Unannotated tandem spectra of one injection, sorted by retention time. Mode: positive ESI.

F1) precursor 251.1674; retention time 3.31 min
STRONG (above 50% of base peak): [115.0558; 160.9954; 249.1494]
MEDIUM (10-50%): [105.0286; 117.0673; 125.0545; 164.0522; 165.1245; 199.1504; 205.1203]

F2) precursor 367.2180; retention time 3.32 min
STRONG (above 50% of base peak): [365.1365]
MEDIUM (10-50%): [251.1259]
WEAK (below 10%): [121.0393; 267.1410; 272.1393; 291.1614; 293.1318; 309.1697; 349.1997; 365.1924]

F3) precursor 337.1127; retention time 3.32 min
STRONG (above 50% of base peak): [335.1825]
MEDIUM (10-50%): [91.0598; 107.0473; 121.0633; 141.0962; 149.0557; 181.0493; 217.1020; 227.1227; 282.1581]

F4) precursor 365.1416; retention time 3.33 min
STRONG (above 50% of base peak): [365.1365]
MEDIUM (10-50%): [251.1244]
WEAK (below 10%): [243.1047; 247.1323; 252.1284; 267.1442; 291.1552; 309.1687; 332.1076; 363.1753]

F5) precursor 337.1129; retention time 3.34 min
STRONG (above 50% of base peak): [335.1820]
MEDIUM (10-50%): [105.9537; 151.0968; 185.0763; 188.0744; 203.0724; 203.1404; 213.0287; 221.0740; 249.1255]

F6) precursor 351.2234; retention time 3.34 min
STRONG (above 50% of base peak): [235.0932; 289.1261; 349.1977]
MEDIUM (10-50%): [171.1040; 215.0212; 252.0986; 272.0573; 293.1395; 306.1736; 307.1426]

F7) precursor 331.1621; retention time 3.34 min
STRONG (above 50% of base peak): [149.0594]
MEDIUM (10-50%): [105.0336; 255.1049]
WEAK (below 10%): [125.0654; 150.0639; 189.0929; 279.1438; 295.1953; 307.1409; 313.1448]

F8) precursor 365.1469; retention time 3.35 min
STRONG (above 50% of base peak): [243.1008; 251.1288; 309.1637; 363.1796]
MEDIUM (10-50%): [105.0347; 189.1393; 227.0821; 234.1137; 345.1736; 349.1993]

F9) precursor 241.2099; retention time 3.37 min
STRONG (above 50% of base peak): [123.1127; 140.1400; 191.1407; 193.0807; 203.0648; 205.1205; 207.1374; 221.1557; 223.1303; 237.0641]

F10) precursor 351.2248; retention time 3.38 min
STRONG (above 50% of base peak): [235.0965; 289.1299; 307.1460; 349.1940]
MEDIUM (10-50%): [105.0354; 151.0772; 193.0945; 209.0680; 211.0977; 236.0999]

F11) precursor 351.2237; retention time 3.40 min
STRONG (above 50% of base peak): [105.0673; 151.1017; 197.1186; 207.0784; 209.0786; 268.0972; 292.1337; 293.1342; 349.1582; 349.1964]

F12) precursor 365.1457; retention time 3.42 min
STRONG (above 50% of base peak): [203.0951; 205.1631; 217.1444; 229.1016; 363.1817]
MEDIUM (10-50%): [143.1108; 223.1015; 245.0862; 285.1148; 285.8035]

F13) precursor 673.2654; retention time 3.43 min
STRONG (above 50% of base peak): [181.0497]
MEDIUM (10-50%): [151.0384; 182.0528; 313.0900; 326.0903; 331.1525; 343.1011]
WEAK (below 10%): [153.0551; 344.1050; 361.1631]

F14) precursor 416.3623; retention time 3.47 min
STRONG (above 50% of base peak): [98.0955; 173.1346; 200.1729; 211.1783; 229.1315; 282.0811; 288.1137; 359.2876; 397.1815; 398.1886]

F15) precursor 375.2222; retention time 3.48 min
STRONG (above 50% of base peak): [242.1752]
MEDIUM (10-50%): [243.1767]
WEAK (below 10%): [119.0850; 151.0869; 153.0188; 207.1469; 227.1315; 233.0789; 337.0971; 357.2178]

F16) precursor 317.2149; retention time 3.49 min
STRONG (above 50% of base peak): [149.0599; 242.1743]
MEDIUM (10-50%): [105.0342; 150.0619; 243.1768; 247.0928; 281.1794]
WEAK (below 10%): [124.0500; 137.9889; 262.1694]

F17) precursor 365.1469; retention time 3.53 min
STRONG (above 50% of base peak): [327.2290; 331.1853; 363.1773]
MEDIUM (10-50%): [181.0545; 197.0152; 209.1203; 209.1548; 216.0397; 277.0812; 360.1850]

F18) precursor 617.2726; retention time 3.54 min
STRONG (above 50% of base peak): [283.1691; 614.2479; 614.7477; 615.2410; 615.7532]
MEDIUM (10-50%): [95.0605; 176.0414; 482.8088; 608.7581; 613.1219]

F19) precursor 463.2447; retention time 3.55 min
STRONG (above 50% of base peak): [107.0481; 283.1712; 307.1701; 349.1791]
MEDIUM (10-50%): [187.1098; 308.1749; 331.1690; 373.1790; 391.1856; 409.1993]

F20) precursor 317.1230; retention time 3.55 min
STRONG (above 50% of base peak): [149.0594]
MEDIUM (10-50%): [98.9749; 105.0338; 107.0483; 150.0653; 163.0503; 183.0004; 201.0045; 283.1582; 315.1759]

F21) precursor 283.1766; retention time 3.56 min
STRONG (above 50% of base peak): [107.0491]
MEDIUM (10-50%): [189.1276; 281.1493]
WEAK (below 10%): [108.0525; 133.0643; 147.0812; 148.0838; 190.1296; 217.1204; 219.1280]

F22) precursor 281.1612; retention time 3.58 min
STRONG (above 50% of base peak): [197.0578; 211.0762; 225.0896]
MEDIUM (10-50%): [107.0487; 115.0538; 165.0694; 179.0855; 212.0802; 221.1136; 239.1031]

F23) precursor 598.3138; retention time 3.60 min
STRONG (above 50% of base peak): [184.0733]
MEDIUM (10-50%): [124.9997; 185.0747; 203.1317; 249.1459; 267.1093; 361.8850; 455.0205; 595.3417; 596.3332]

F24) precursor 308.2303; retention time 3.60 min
STRONG (above 50% of base peak): [95.0856; 115.0516; 123.0621; 127.1113; 145.1012; 211.1680; 231.1161; 240.1095; 262.2241; 291.1952]

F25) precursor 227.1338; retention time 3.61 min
STRONG (above 50% of base peak): [135.1164; 163.1124; 181.1222; 209.1180]
MEDIUM (10-50%): [109.1033; 119.0852; 121.1010; 136.1180; 149.0606; 186.9608]

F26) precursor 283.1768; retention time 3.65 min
STRONG (above 50% of base peak): [107.0493]
MEDIUM (10-50%): [189.1251; 281.1710]
WEAK (below 10%): [123.1150; 142.0755; 145.0623; 191.1075; 225.2207; 243.2343; 265.1399]

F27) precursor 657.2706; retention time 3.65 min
STRONG (above 50% of base peak): [181.0493]
MEDIUM (10-50%): [140.0461; 149.0585; 182.0520; 199.0576; 233.0849; 259.0943; 301.0909; 343.1045; 377.8867]

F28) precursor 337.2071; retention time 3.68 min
STRONG (above 50% of base peak): [335.1810]
MEDIUM (10-50%): [137.0981; 163.1315; 165.0527; 167.0630; 209.1404; 278.2175; 287.1560; 319.1567; 335.2249]

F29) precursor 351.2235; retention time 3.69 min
STRONG (above 50% of base peak): [349.1976]
MEDIUM (10-50%): [124.9974; 183.0988; 235.0653; 241.1057; 254.0911; 263.1380; 267.1547; 317.2090; 349.1647]

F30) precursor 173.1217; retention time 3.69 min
STRONG (above 50% of base peak): [155.1060]
MEDIUM (10-50%): [91.0565; 95.0850; 99.0462; 109.1023; 113.0624; 119.0867; 127.1106; 137.0961; 156.1095]

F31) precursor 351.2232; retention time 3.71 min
STRONG (above 50% of base peak): [349.1972]
MEDIUM (10-50%): [286.0756; 349.1646]
WEAK (below 10%): [147.1152; 149.0933; 151.0918; 210.1049; 289.1271; 293.1301; 329.6806]

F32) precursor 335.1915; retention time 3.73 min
STRONG (above 50% of base peak): [94.0667; 134.9971; 143.0846; 149.0601; 150.0633; 246.1236; 256.1450; 259.0784; 333.1674; 333.2100]

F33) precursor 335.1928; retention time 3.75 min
STRONG (above 50% of base peak): [149.0568]
MEDIUM (10-50%): [120.0804; 150.0623; 184.0902; 201.0374; 233.1123; 271.1986; 292.0045; 333.1626; 333.2005]

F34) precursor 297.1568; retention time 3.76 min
STRONG (above 50% of base peak): [237.0899; 279.1368]
MEDIUM (10-50%): [152.0613; 181.0685; 194.0729; 199.0799; 209.1165; 211.0760; 223.0750; 280.1393]

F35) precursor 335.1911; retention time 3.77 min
STRONG (above 50% of base peak): [120.0786; 333.1737]
MEDIUM (10-50%): [150.0596; 150.9916; 157.0515; 179.1068; 189.1173; 219.0955; 272.1653; 288.1880]

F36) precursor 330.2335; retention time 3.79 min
STRONG (above 50% of base peak): [149.0596; 209.1168; 295.1924]
MEDIUM (10-50%): [105.0325; 137.1006; 150.0566; 197.1177; 277.1759; 278.1851; 296.1936]

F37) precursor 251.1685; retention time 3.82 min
STRONG (above 50% of base peak): [249.1451]
MEDIUM (10-50%): [103.0573; 105.0368; 108.0659; 111.0186; 122.1068; 123.0512; 150.0842; 175.0746; 199.1503]

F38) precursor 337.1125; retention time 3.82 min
STRONG (above 50% of base peak): [335.1819]
MEDIUM (10-50%): [119.0937; 123.0490; 167.0674; 221.1132; 223.1371; 247.1322; 254.8682; 269.0909; 319.1489]

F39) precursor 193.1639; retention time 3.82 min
STRONG (above 50% of base peak): [105.0336]
MEDIUM (10-50%): [123.0448; 135.1147; 177.0919; 185.0924]
WEAK (below 10%): [103.0573; 105.0693; 109.0623; 153.1305; 160.0733]

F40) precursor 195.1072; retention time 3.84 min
STRONG (above 50% of base peak): [105.0336]
MEDIUM (10-50%): [106.0370; 119.0851; 123.0426; 135.1172]
WEAK (below 10%): [95.0876; 176.1510; 177.0909; 193.1248; 193.1526]

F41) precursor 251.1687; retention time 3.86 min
STRONG (above 50% of base peak): [249.1447]
MEDIUM (10-50%): [145.1012; 147.1152; 151.1519; 179.0030; 184.1387; 207.1784; 209.0620; 233.1485; 234.1547]

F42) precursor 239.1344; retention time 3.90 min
STRONG (above 50% of base peak): [105.0336; 163.0755]
MEDIUM (10-50%): [164.0790]
WEAK (below 10%): [106.0368; 123.0461; 153.0975; 181.9920; 194.1208; 207.1154; 223.1429]

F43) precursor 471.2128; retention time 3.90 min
STRONG (above 50% of base peak): [309.1482]
MEDIUM (10-50%): [233.0799; 261.1104; 310.1538; 469.2796]
WEAK (below 10%): [107.0500; 130.0413; 207.0835; 255.0997; 268.1073]

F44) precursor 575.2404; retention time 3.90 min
STRONG (above 50% of base peak): [337.1039]
MEDIUM (10-50%): [261.1086; 338.1064]
WEAK (below 10%): [195.1082; 335.1794; 341.0694; 349.2028; 365.1315; 393.1146; 492.1943]

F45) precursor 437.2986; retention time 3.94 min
STRONG (above 50% of base peak): [107.0863; 435.2644]
MEDIUM (10-50%): [95.0488; 209.1491; 231.1221; 233.0728; 239.1533; 283.0905; 401.3130; 407.0128]

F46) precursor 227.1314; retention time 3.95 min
STRONG (above 50% of base peak): [105.0338; 209.1537]
MEDIUM (10-50%): [109.1007; 122.0496; 136.0108; 149.0596; 169.1227; 195.0915; 206.1037; 218.1224]

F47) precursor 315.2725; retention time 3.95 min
STRONG (above 50% of base peak): [149.0597; 212.2003]
MEDIUM (10-50%): [105.0324; 213.2030]
WEAK (below 10%): [108.0885; 140.9662; 150.0634; 253.1468; 295.2053; 299.0674]

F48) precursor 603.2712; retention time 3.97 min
STRONG (above 50% of base peak): [261.1099; 365.1355]
MEDIUM (10-50%): [366.1371]
WEAK (below 10%): [131.0848; 169.0787; 255.1062; 337.1033; 366.1829; 367.1393; 512.6531]

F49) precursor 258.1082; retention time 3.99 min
STRONG (above 50% of base peak): [163.0750]
MEDIUM (10-50%): [105.0336; 164.0781; 239.1278]
WEAK (below 10%): [106.0366; 165.0814; 179.0009; 197.0138; 215.0198; 240.1313]

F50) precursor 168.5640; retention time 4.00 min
STRONG (above 50% of base peak): [99.0438; 101.0234; 107.0846; 111.0448]
MEDIUM (10-50%): [105.0327; 111.0828; 125.0961; 135.0822; 148.0475; 153.0914]

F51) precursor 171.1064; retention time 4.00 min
STRONG (above 50% of base peak): [99.0436; 101.0233; 107.0854; 111.0443]
MEDIUM (10-50%): [93.0689; 97.0260; 109.0643; 115.0396; 117.0698; 125.0958]

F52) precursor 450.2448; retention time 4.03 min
STRONG (above 50% of base peak): [433.2074]
MEDIUM (10-50%): [155.0704; 434.2091]
WEAK (below 10%): [101.0611; 111.0437; 189.0598; 243.1178; 413.2167; 435.2102; 450.2396]

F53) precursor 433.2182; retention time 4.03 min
STRONG (above 50% of base peak): [113.0594; 155.0699]
MEDIUM (10-50%): [111.0424; 173.0822; 217.1061; 246.1516; 261.1092; 389.1794; 401.2076; 414.2270]

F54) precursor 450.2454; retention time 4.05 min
STRONG (above 50% of base peak): [433.2053]
MEDIUM (10-50%): [155.0699; 434.2088]
WEAK (below 10%): [105.0326; 111.0466; 236.0894; 335.1792; 389.1775; 413.2150; 435.2096]

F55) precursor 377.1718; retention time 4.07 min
STRONG (above 50% of base peak): [258.1014]
MEDIUM (10-50%): [259.1043; 295.0836]
WEAK (below 10%): [105.0347; 160.9928; 179.0048; 215.0239; 277.0732; 313.0980; 375.2251]

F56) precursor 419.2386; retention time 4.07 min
STRONG (above 50% of base peak): [227.1263; 245.1370; 401.2168]
MEDIUM (10-50%): [213.1125; 217.1447; 231.1205; 383.2068; 387.2372; 402.2185; 417.2265]

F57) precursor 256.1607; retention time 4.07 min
STRONG (above 50% of base peak): [163.0756]
MEDIUM (10-50%): [105.0341; 117.0901]
WEAK (below 10%): [99.0818; 106.0379; 118.0962; 123.0435; 164.0791; 197.0798; 239.1295]

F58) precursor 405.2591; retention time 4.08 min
STRONG (above 50% of base peak): [217.1436; 245.1386; 369.2259; 387.2372]
MEDIUM (10-50%): [143.1042; 171.1027; 190.1139; 218.1475; 227.1289; 388.2419]

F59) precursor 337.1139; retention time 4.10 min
STRONG (above 50% of base peak): [186.1298; 229.0773; 335.1849; 335.2194]
MEDIUM (10-50%): [157.0166; 163.0757; 167.0682; 199.1783; 236.0325; 303.0814]

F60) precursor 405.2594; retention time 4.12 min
STRONG (above 50% of base peak): [387.2377]
MEDIUM (10-50%): [217.1441; 227.1281; 245.1391; 369.2269; 388.2394]
WEAK (below 10%): [125.0953; 171.1010; 189.1118; 370.2288]

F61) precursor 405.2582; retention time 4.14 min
STRONG (above 50% of base peak): [387.2381]
MEDIUM (10-50%): [125.0948; 189.1125; 217.1441; 227.1294; 245.1381; 369.2269; 388.2403]
WEAK (below 10%): [171.1035; 228.1306]

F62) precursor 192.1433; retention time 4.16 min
STRONG (above 50% of base peak): [119.0492]
MEDIUM (10-50%): [91.0537; 92.0601; 105.0713; 117.8882; 120.0524; 123.1151; 135.1142; 137.0935; 179.9886]

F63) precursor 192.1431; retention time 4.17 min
STRONG (above 50% of base peak): [119.0499]
MEDIUM (10-50%): [91.0545; 105.0000; 120.0508; 135.1196; 156.0713; 167.9753; 168.9852; 173.0155; 178.9924]

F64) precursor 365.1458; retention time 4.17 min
STRONG (above 50% of base peak): [105.0693; 190.9536; 195.1019; 231.0012; 241.0377; 243.0978; 263.1102; 311.2141; 341.0988; 363.2171]

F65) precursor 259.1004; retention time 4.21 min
STRONG (above 50% of base peak): [105.0346; 109.0996; 113.0176; 127.1113; 140.0871; 196.0312; 220.1120; 225.1458; 228.0913; 250.1197]

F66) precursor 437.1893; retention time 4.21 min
STRONG (above 50% of base peak): [377.1570; 435.2685]
MEDIUM (10-50%): [135.1219; 235.1368; 236.1314; 267.1277; 295.1520; 317.1364; 378.1576; 435.2357]

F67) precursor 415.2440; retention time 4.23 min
STRONG (above 50% of base peak): [171.1019; 189.1107; 227.1277]
MEDIUM (10-50%): [125.0957; 172.1047; 190.1165; 228.1309; 259.0916; 261.1094; 397.2195]

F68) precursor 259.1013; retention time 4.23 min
STRONG (above 50% of base peak): [75.0222; 109.1025; 110.1049; 137.0539; 164.0789; 171.1064; 211.0655; 236.0936; 247.0930; 257.2495]

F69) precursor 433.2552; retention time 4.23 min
STRONG (above 50% of base peak): [245.1372; 415.2322]
MEDIUM (10-50%): [171.1007; 227.1275; 246.1425; 397.2206; 416.2357]
WEAK (below 10%): [125.0945; 189.1136; 228.1314]

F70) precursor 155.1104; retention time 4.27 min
STRONG (above 50% of base peak): [109.1016]
MEDIUM (10-50%): [110.1059; 137.0959]
WEAK (below 10%): [95.0874; 96.0517; 109.0662; 126.9747; 135.1196; 151.0087; 155.1088]

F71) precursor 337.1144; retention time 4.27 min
STRONG (above 50% of base peak): [335.2162]
MEDIUM (10-50%): [157.1013; 161.0458; 161.1286; 163.0782; 179.0084; 187.0315; 205.0747; 312.2532; 319.1525]

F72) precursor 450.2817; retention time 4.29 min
STRONG (above 50% of base peak): [227.1283; 245.1382; 415.2330]
MEDIUM (10-50%): [397.2225; 398.2273; 416.2345]
WEAK (below 10%): [125.0965; 228.1346; 246.1425; 399.2328]

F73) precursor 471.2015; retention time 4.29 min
STRONG (above 50% of base peak): [189.0418; 209.0493; 227.0589; 227.1250]
MEDIUM (10-50%): [210.0559; 213.1116; 245.0711; 246.0714; 263.0816; 455.2195]

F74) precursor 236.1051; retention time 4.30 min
STRONG (above 50% of base peak): [125.0975; 163.0758]
MEDIUM (10-50%): [105.0369; 105.0734; 135.0064; 148.0766; 209.0514; 217.1575; 227.0564; 234.0797]

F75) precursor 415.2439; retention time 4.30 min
STRONG (above 50% of base peak): [227.1277]
MEDIUM (10-50%): [121.0999; 125.0958; 171.1000; 172.1061; 189.1122; 228.1320; 261.1106; 379.2419; 397.2202]

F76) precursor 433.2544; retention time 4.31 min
STRONG (above 50% of base peak): [227.1286; 245.1380; 415.2331]
MEDIUM (10-50%): [228.1322; 246.1403; 397.2225; 398.2214; 416.2390]
WEAK (below 10%): [189.1118; 433.2528]

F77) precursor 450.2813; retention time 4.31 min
STRONG (above 50% of base peak): [227.1266; 245.1398; 415.2321]
MEDIUM (10-50%): [105.0672; 228.1331; 398.2245; 416.2307; 417.2487; 448.2742; 450.2841]

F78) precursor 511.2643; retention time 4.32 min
STRONG (above 50% of base peak): [137.0598; 181.1026; 261.1125; 288.2272; 509.2728]
MEDIUM (10-50%): [124.0522; 128.1040; 145.0988; 239.1727; 498.4999]

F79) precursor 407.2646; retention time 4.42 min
STRONG (above 50% of base peak): [139.0491; 240.1617]
MEDIUM (10-50%): [121.0403; 209.1432; 217.1427; 229.1391; 353.2289; 387.2368; 388.2307; 389.2436]

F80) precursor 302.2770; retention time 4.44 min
STRONG (above 50% of base peak): [266.2482]
MEDIUM (10-50%): [200.2026; 236.2361; 249.2200; 267.2499; 284.2585]
WEAK (below 10%): [183.1760; 231.2066; 248.2309; 264.2316]

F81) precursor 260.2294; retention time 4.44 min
STRONG (above 50% of base peak): [106.0859; 199.1701]
MEDIUM (10-50%): [107.0881; 124.0854; 155.1433; 180.1112; 199.1137; 200.1728; 251.7542; 258.2500]

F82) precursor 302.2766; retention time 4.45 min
STRONG (above 50% of base peak): [266.2469]
MEDIUM (10-50%): [183.1759; 200.1993; 236.2366; 249.2193; 267.2509; 284.2559]
WEAK (below 10%): [266.1788; 287.1708; 287.2132]

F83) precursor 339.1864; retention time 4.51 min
STRONG (above 50% of base peak): [337.1055]
WEAK (below 10%): [97.0127; 128.9651; 137.0563; 165.0825; 223.1697; 235.0378; 295.0804; 307.1935; 337.1985]

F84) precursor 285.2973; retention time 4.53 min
STRONG (above 50% of base peak): [240.2327]
WEAK (below 10%): [109.0989; 113.0599; 121.1026; 137.1331; 226.1526; 241.2341; 242.2360; 254.1290; 283.1406]

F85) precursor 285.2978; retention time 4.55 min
STRONG (above 50% of base peak): [240.2323]
MEDIUM (10-50%): [113.0599; 241.2314]
WEAK (below 10%): [79.9821; 106.0866; 139.1099; 140.1154; 192.0873; 251.0671; 265.1685]

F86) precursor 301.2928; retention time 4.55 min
STRONG (above 50% of base peak): [240.2321]
MEDIUM (10-50%): [241.2345]
WEAK (below 10%): [113.0586; 156.0837; 228.0973; 241.2785; 242.2446; 249.1930; 261.1434; 268.2630]

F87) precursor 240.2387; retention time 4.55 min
STRONG (above 50% of base peak): [163.0752]
MEDIUM (10-50%): [94.9248; 105.0327; 112.0790; 123.0379; 127.9803; 193.1358; 195.0498; 211.1869; 223.1399]

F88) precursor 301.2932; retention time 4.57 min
STRONG (above 50% of base peak): [240.2327]
MEDIUM (10-50%): [241.2383; 283.1875]
WEAK (below 10%): [92.0490; 95.0856; 105.0317; 111.1171; 133.0177; 135.0803; 139.1099]

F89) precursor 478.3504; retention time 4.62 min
STRONG (above 50% of base peak): [316.2842]
MEDIUM (10-50%): [193.1606; 206.1036; 208.1380; 250.1510; 313.2163; 317.2866; 325.6674; 348.2557; 460.3285]

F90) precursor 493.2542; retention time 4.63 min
STRONG (above 50% of base peak): [105.0698; 138.0052; 149.1356; 186.1025; 213.0458; 275.1417; 410.3486; 477.3369; 491.2646; 491.3060]

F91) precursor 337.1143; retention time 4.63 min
STRONG (above 50% of base peak): [335.2195]
MEDIUM (10-50%): [109.0663; 133.0979; 149.1332; 161.0961; 193.1523; 205.1257; 263.2423; 289.1843; 317.2148]

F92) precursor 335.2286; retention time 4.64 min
STRONG (above 50% of base peak): [149.0603]
MEDIUM (10-50%): [105.0335; 132.1660; 150.0621; 211.9618; 215.1841; 233.1120; 257.9880; 318.2186; 333.1665]

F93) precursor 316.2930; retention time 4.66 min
STRONG (above 50% of base peak): [149.0592]
MEDIUM (10-50%): [105.0339; 150.0632; 280.2629]
WEAK (below 10%): [121.1047; 139.0723; 250.2495; 251.0795; 251.2591; 298.2704]

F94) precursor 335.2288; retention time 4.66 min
STRONG (above 50% of base peak): [99.0818; 124.9128; 125.0595; 149.0587; 150.0607; 161.1339; 179.0641; 209.1001; 239.0507; 317.1980]

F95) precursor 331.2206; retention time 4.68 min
STRONG (above 50% of base peak): [149.0599]
MEDIUM (10-50%): [105.0345; 150.0630; 171.0993; 189.1132; 259.2010; 279.1915; 316.2851]
WEAK (below 10%): [155.1015; 178.9896]

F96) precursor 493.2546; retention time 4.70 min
STRONG (above 50% of base peak): [97.0636; 103.0552; 205.1541; 334.2009; 366.9859; 373.2551; 384.1113; 432.2408; 476.2601; 490.2416]

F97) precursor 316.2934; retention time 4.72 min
STRONG (above 50% of base peak): [280.2631]
MEDIUM (10-50%): [149.0599; 250.2524; 281.2660; 298.2731]
WEAK (below 10%): [105.0344; 197.1903; 262.2495; 263.2354; 299.2751]

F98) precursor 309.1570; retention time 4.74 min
STRONG (above 50% of base peak): [133.0653; 137.0602; 161.0599; 185.0946; 235.0743; 255.1025; 267.1012; 277.1246]
MEDIUM (10-50%): [163.0749; 249.1260]

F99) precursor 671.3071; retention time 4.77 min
STRONG (above 50% of base peak): [652.3156; 669.2715]
MEDIUM (10-50%): [111.0457; 126.0732; 271.1000; 439.2232; 639.4227; 650.3123; 667.3580; 668.3372]

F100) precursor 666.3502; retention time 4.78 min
STRONG (above 50% of base peak): [649.3055]
MEDIUM (10-50%): [111.0433; 155.0690; 156.0676; 173.0798; 475.2590; 599.3492; 605.2953; 650.3124; 651.3107]

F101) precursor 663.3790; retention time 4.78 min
STRONG (above 50% of base peak): [155.0703; 649.3100]
MEDIUM (10-50%): [111.0427; 173.0814; 227.1304; 365.1351; 415.2263; 650.3094]
WEAK (below 10%): [587.2600; 661.3959]

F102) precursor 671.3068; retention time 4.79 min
STRONG (above 50% of base peak): [669.2723]
MEDIUM (10-50%): [156.0742; 207.1267; 228.9807; 426.9000; 557.7137; 650.3087; 651.3160; 667.3436; 668.3474]

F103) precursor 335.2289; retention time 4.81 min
STRONG (above 50% of base peak): [149.0613; 150.0644; 223.0981; 317.2210; 333.2056]
MEDIUM (10-50%): [106.0353; 127.1089; 187.1348; 253.0554; 257.1934]

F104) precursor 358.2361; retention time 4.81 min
STRONG (above 50% of base peak): [163.0751]
MEDIUM (10-50%): [105.0344; 164.0791; 193.0886; 208.1236; 319.1697; 328.1711; 340.2946; 342.1964; 343.2015]

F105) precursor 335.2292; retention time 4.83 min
STRONG (above 50% of base peak): [149.0595; 150.0612; 316.2836; 333.2042]
MEDIUM (10-50%): [105.0351; 151.1136; 233.0998; 241.1053; 257.1072; 319.1910]

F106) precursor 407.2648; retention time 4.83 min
STRONG (above 50% of base peak): [389.2436]
MEDIUM (10-50%): [121.0410; 139.0511; 155.0469; 201.1020; 278.2014; 353.2563; 359.7432; 390.2473; 405.2283]

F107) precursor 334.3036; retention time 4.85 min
STRONG (above 50% of base peak): [149.0606; 332.3151]
MEDIUM (10-50%): [105.0331; 106.0373; 150.0599; 213.0718; 222.1222; 228.1091; 270.1261; 316.2829]

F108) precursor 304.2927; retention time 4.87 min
STRONG (above 50% of base peak): [286.2737]
MEDIUM (10-50%): [96.0750; 169.0942; 197.1183; 256.2630; 263.0858; 268.2624; 269.2309; 269.2699; 287.2793]

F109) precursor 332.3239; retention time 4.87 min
STRONG (above 50% of base peak): [149.0595]
MEDIUM (10-50%): [105.0339; 150.0648]
WEAK (below 10%): [105.0733; 106.0416; 219.9585; 235.0889; 253.0600; 295.1315; 312.0457]

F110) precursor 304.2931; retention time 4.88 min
STRONG (above 50% of base peak): [145.1231; 256.2651; 286.2786]
MEDIUM (10-50%): [109.1016; 135.1195; 163.1136; 221.1159; 243.0420; 251.2043; 268.1652]

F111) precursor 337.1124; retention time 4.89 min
STRONG (above 50% of base peak): [108.0595; 109.1016; 127.0754; 171.1002; 185.1517; 252.1771; 265.0810; 329.1606; 335.0957; 335.2188]

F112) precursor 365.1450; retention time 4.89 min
STRONG (above 50% of base peak): [243.0965]
MEDIUM (10-50%): [111.0436; 111.0814; 129.0621; 149.1332; 249.1332; 291.1012; 337.2100; 349.2434; 351.1707]

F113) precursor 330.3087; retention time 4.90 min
STRONG (above 50% of base peak): [149.0590]
MEDIUM (10-50%): [98.9856; 105.0332; 109.0996; 123.0797; 150.0633; 194.9990; 264.2677; 293.2150; 295.2762]

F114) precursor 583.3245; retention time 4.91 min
STRONG (above 50% of base peak): [220.8115; 245.1418; 269.1526; 567.3026; 581.3004]
MEDIUM (10-50%): [91.0540; 197.0820; 213.1112; 276.1452; 335.1940]

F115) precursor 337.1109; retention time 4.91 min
STRONG (above 50% of base peak): [335.1823; 335.2168]
MEDIUM (10-50%): [105.0346; 127.1112; 169.1019; 197.0430; 205.1400; 223.1042; 301.0873; 301.2184]

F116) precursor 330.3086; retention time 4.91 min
STRONG (above 50% of base peak): [149.0600]
MEDIUM (10-50%): [105.0333; 294.2809]
WEAK (below 10%): [108.0761; 123.1216; 150.0608; 183.1820; 243.0327; 279.2289; 313.2093]

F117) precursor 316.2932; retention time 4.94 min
STRONG (above 50% of base peak): [149.0601; 298.2711]
MEDIUM (10-50%): [105.0337; 254.2452; 280.2638; 281.2646]
WEAK (below 10%): [109.1029; 150.0628; 189.1099; 263.2403]

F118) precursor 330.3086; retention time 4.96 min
STRONG (above 50% of base peak): [149.0598; 294.2784]
MEDIUM (10-50%): [105.0342; 211.2064; 264.2667; 277.2192; 295.2812]
WEAK (below 10%): [109.1038; 293.2117; 312.2964]

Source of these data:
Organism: Homo sapiens
MS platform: maXis
Study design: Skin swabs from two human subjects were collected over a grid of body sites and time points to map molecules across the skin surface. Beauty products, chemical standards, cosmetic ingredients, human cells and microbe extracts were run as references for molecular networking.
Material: skin swab
Project: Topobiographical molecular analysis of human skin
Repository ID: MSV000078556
